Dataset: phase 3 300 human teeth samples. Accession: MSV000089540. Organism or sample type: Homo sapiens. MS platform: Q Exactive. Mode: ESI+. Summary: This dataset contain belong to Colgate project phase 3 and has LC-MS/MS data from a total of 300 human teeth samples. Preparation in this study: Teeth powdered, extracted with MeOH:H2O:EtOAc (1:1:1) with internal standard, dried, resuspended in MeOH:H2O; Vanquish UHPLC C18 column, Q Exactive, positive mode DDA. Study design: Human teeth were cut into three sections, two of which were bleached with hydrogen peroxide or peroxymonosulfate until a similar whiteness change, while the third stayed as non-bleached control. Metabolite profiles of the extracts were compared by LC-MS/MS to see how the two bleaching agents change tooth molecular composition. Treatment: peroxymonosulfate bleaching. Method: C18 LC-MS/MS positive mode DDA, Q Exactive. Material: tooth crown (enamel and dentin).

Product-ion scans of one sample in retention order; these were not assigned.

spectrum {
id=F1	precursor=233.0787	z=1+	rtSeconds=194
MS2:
(97.0650,11)
(98.0683,7)
(99.0442,4)
(101.0599,4)
(105.0700,4)
(120.0809,4)
(131.0500,4)
(153.0915,4)
(199.0972,4)
(233.0788,100)
}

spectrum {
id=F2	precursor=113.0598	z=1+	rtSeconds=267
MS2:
(67.0547,7)
(69.0339,58)
(70.0655,7)
(96.0808,10)
(113.0599,100)
}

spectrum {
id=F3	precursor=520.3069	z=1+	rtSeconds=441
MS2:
(68.5831,5)
(78.6031,5)
(80.5530,5)
(165.7454,6)
(178.2406,7)
(187.6029,6)
(476.2541,34)
(477.2262,100)
(478.2322,11)
}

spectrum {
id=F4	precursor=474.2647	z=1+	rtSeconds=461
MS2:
(97.0647,8)
(123.0417,9)
(123.0805,10)
(184.8887,6)
(297.1713,7)
(325.1684,7)
(403.2117,10)
(413.1971,13)
(432.2172,7)
(474.2646,100)
}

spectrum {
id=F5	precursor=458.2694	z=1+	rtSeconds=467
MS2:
(123.0426,3)
(123.0802,3)
(415.2135,14)
(458.2695,100)
}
